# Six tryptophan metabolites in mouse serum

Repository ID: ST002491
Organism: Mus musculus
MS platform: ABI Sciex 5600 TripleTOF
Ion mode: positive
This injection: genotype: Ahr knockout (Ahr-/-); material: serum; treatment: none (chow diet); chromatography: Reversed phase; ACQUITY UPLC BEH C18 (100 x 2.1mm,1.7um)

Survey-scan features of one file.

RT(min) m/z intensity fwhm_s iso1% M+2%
8.29 327.1773 1.1e3 10 - -
8.29 367.0229 3.7e2 26 25 -
8.29 371.2583 2.7e2 16 - -
8.29 964.7887 2.5e2 23 - -
8.29 988.4080 1.8e2 21 - -
8.29 975.5789 1.8e2 21 - -
8.29 279.0951 1.6e2 31 - -
8.29 953.5854 1.6e2 18 - -
8.33 112.9552 7.1e2 233 - -
8.33 351.0171 3.0e2 18 - -
8.33 208.9439 2.9e2 18 - -
8.33 985.5865 2.7e2 16 - -
8.33 981.3547 2.7e2 18 - -
8.33 217.1050 2.0e2 31 - -
8.33 128.9507 2.0e2 16 - -
8.33 186.9553 1.6e2 18 - -
8.33 245.0786 1.4e2 26 - -
8.33 82.9963 1.2e2 36 - -
8.33 156.9654 1.1e2 31 - -
8.33 163.0744 1.1e2 39 - -
8.38 567.3350 6.9e2 13 - -
8.38 249.1098 6.2e2 8 - -
8.38 449.2740 5.2e2 21 - -
8.38 985.6156 2.9e2 18 - -
8.38 236.9388 1.8e2 21 - -
8.38 190.9330 1.8e2 41 - -
8.38 325.1617 1.8e2 21 - -
8.38 530.2795 1.8e2 16 - -
8.38 251.1261 1.4e2 34 - -
8.38 962.8038 1.3e2 18 - -
8.42 299.1426 2.7e2 16 - -
8.42 943.5669 2.4e2 18 - -
8.42 117.9342 2.2e2 122 - -
8.42 213.1097 2.0e2 26 - -
8.42 313.1419 1.7e2 26 - -
8.42 249.1846 1.5e2 26 - -
8.42 98.9607 1.3e2 36 - -
8.46 197.1143 7.5e2 10 - -
8.46 157.1221 7.2e2 8 - -
8.51 576.2549 4.7e2 18 - -
8.51 556.2750 3.0e2 16 - -
8.51 968.7814 2.1e2 28 - -
8.51 450.2716 1.6e2 18 - -
8.59 478.2612 9.2e2 26 - -
8.63 542.2168 1.2e3 13 - -
8.63 233.5434 1.2e3 10 - -
8.63 153.0915 1.0e3 16 - -
8.63 626.1524 9.7e2 10 - -
8.63 266.1293 9.5e2 16 - -
8.63 273.1699 9.3e2 16 - -
8.63 143.1056 8.4e2 16 - -
8.63 298.0724 8.3e2 16 - -
8.63 512.2696 8.3e2 13 - -
8.63 611.3618 7.5e2 16 - -
8.63 617.2003 7.2e2 16 - -
8.63 135.0806 6.3e2 8 - -
8.63 319.7398 6.0e2 16 - -
8.63 498.2727 5.2e2 21 - -
8.63 344.1003 4.8e2 16 - -
8.63 215.0588 4.7e2 13 - -
8.63 97.1013 4.5e2 13 - -
8.63 193.1228 4.2e2 21 - -
8.63 336.0412 4.2e2 16 - -
8.63 121.1005 4.0e2 18 - -
8.63 107.0843 3.9e2 13 - -
8.63 53.0132 2.0e2 153 - -
8.63 384.2464 1.9e2 23 - -
8.63 236.1674 1.3e2 23 - -
8.68 273.9031 1.3e3 13 - -
8.68 331.2083 8.8e2 21 - -
8.68 264.1809 8.1e2 16 - -
8.68 89.9414 4.6e2 16 - -
8.68 314.1687 4.5e2 18 - -
8.68 299.1398 4.0e2 13 - -
8.68 552.2613 3.2e2 21 - -
8.68 552.9931 2.5e2 13 - -
8.68 635.0975 2.3e2 16 - -
8.68 55.9338 1.4e2 18 - -
8.72 555.2752 1.0e3 23 - -
8.72 478.2666 8.4e2 26 27 -
8.72 493.2996 7.5e2 18 21 -
8.72 96.9603 4.2e2 73 - -
8.72 413.2694 3.0e2 26 - -
8.72 159.9632 1.7e2 39 - -
8.72 313.1439 1.5e2 28 - -
8.72 161.0951 1.1e2 21 - -
8.76 516.2847 1.3e3 23 - -
8.76 831.3533 4.0e2 16 - -
8.81 387.2535 5.8e2 10 - -
8.81 181.0850 1.3e2 23 - -
8.85 253.1417 1.1e3 10 - -
8.85 195.1003 7.0e2 21 - -
8.85 249.1102 5.9e2 31 - -
8.85 255.1188 3.5e2 23 - -
8.85 155.1059 2.4e2 10 - -
8.85 223.1305 2.3e2 13 - -
8.85 207.1004 1.1e2 18 - -
8.89 537.3236 4.5e2 18 - -
8.89 55.0076 1.7e2 96 - -
8.89 60.0444 1.7e2 18 - -
